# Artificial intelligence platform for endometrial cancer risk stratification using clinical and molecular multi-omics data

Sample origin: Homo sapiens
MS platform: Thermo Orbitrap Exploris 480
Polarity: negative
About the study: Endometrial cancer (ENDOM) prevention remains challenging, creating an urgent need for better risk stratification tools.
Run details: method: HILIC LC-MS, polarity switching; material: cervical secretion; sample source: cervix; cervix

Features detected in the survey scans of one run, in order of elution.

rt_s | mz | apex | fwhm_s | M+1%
183 | 866.524 | 2.3e5 | 8 | -
183 | 554.287 | 2.2e5 | 3 | -
183 | 260.035 | 2.2e5 | 13 | -
183 | 159.103 | 2.1e5 | 6 | -
183 | 226.145 | 2.1e5 | 9 | -
183 | 533.092 | 1.9e5 | 4 | -
184 | 302.035 | 3.0e6 | 10 | 10
184 | 528.273 | 2.5e6 | 4 | 31
184 | 329.191 | 2.2e6 | 6 | 19
184 | 434.295 | 9.0e5 | 5 | 24
184 | 539.432 | 7.7e5 | 15 | -
184 | 359.995 | 5.5e5 | 9 | -
184 | 282.778 | 5.5e5 | 14 | -
184 | 115.921 | 5.4e5 | 30 | -
184 | 255.117 | 4.7e5 | 7 | -
184 | 273.029 | 4.5e5 | 8 | -
184 | 201.007 | 4.5e5 | 5 | -
184 | 586.232 | 4.3e5 | 3 | -
184 | 137.025 | 4.1e5 | 7 | -
184 | 373.972 | 3.5e5 | 8 | -
184 | 874.581 | 3.2e5 | 5 | -
184 | 258.135 | 3.0e5 | 11 | -
184 | 652.490 | 3.0e5 | 22 | -
184 | 96.020 | 2.6e5 | 10 | -
184 | 125.036 | 2.5e5 | 31 | -
184 | 134.897 | 2.4e5 | 7 | -
185 | 121.030 | 2.2e6 | 11 | -
185 | 848.566 | 1.2e6 | 7 | 55
185 | 265.148 | 7.1e5 | 29 | -
185 | 343.995 | 5.1e5 | 31 | -
185 | 223.049 | 4.7e5 | 19 | -
185 | 102.031 | 3.7e5 | 6 | -
185 | 882.478 | 2.9e5 | 5 | -
185 | 197.057 | 2.7e5 | 16 | -
185 | 274.980 | 2.5e5 | 6 | -
185 | 230.067 | 2.3e5 | 19 | -
185 | 284.125 | 2.0e5 | 25 | -
185 | 145.051 | 2.0e5 | 8 | -
185 | 840.529 | 1.9e5 | 5 | -
185 | 296.054 | 1.6e5 | 11 | -
185 | 340.203 | 1.6e5 | 24 | -
185 | 230.015 | 1.5e5 | 5 | -
185 | 772.513 | 5.9e5 | 8 | -
185 | 198.992 | 5.7e5 | 16 | -
185 | 814.522 | 2.6e5 | 7 | -
185 | 638.474 | 1.8e5 | 7 | -
186 | 200.093 | 2.1e6 | 8 | 11
186 | 506.289 | 2.0e6 | 4 | 23
186 | 357.998 | 1.5e6 | 9 | -
186 | 75.009 | 1.5e6 | 66 | -
186 | 311.223 | 1.3e6 | 13 | -
186 | 112.986 | 8.4e5 | 40 | -
186 | 365.227 | 7.8e5 | 7 | 18
186 | 145.037 | 5.8e5 | 7 | -
186 | 112.004 | 3.3e5 | 19 | -
186 | 296.962 | 3.3e5 | 8 | -
186 | 564.247 | 2.9e5 | 3 | -
186 | 173.036 | 2.2e5 | 21 | -
186 | 132.923 | 2.2e5 | 33 | -
186 | 474.200 | 2.0e5 | 11 | -
186 | 288.769 | 1.8e5 | 14 | -
186 | 415.956 | 1.7e5 | 3 | -
187 | 117.056 | 2.6e6 | 7 | -
187 | 254.623 | 9.3e5 | 5 | 38
187 | 510.253 | 8.1e5 | 7 | 30
187 | 284.775 | 7.5e5 | 17 | -
187 | 83.025 | 4.5e5 | 37 | -
187 | 210.842 | 3.4e5 | 18 | -
187 | 481.281 | 2.6e5 | 6 | -
187 | 217.021 | 2.2e5 | 4 | -
187 | 356.208 | 1.5e5 | 5 | -
187 | 202.109 | 2.3e6 | 9 | 10
187 | 116.972 | 8.2e5 | 31 | -
187 | 247.059 | 7.1e5 | 11 | -
187 | 239.003 | 4.7e5 | 7 | -
187 | 297.095 | 3.5e5 | 16 | -
187 | 302.746 | 3.1e5 | 15 | -
187 | 141.924 | 2.3e5 | 17 | -
187 | 708.445 | 2.1e5 | 4 | -
187 | 189.067 | 1.9e5 | 5 | -
187 | 312.936 | 1.9e5 | 3 | -
187 | 397.223 | 1.8e5 | 5 | -
187 | 294.180 | 1.8e5 | 8 | -
188 | 553.307 | 1.4e6 | 13 | 31
188 | 504.273 | 1.1e6 | 4 | 23
188 | 449.255 | 5.2e5 | 5 | -
188 | 277.156 | 5.1e5 | 9 | -
188 | 711.412 | 4.9e5 | 5 | 39
188 | 661.420 | 3.9e5 | 5 | -
188 | 634.410 | 3.7e5 | 6 | 42
188 | 177.041 | 3.2e5 | 13 | -
188 | 481.353 | 3.1e5 | 16 | -
188 | 341.245 | 2.8e5 | 13 | -
188 | 99.957 | 2.7e5 | 17 | -
188 | 342.239 | 2.7e5 | 11 | -
188 | 216.034 | 1.7e5 | 5 | -
189 | 162.031 | 1.5e6 | 11 | -
189 | 118.970 | 3.8e5 | 19 | -
189 | 226.816 | 2.1e5 | 11 | -
189 | 406.263 | 4.5e5 | 6 | -
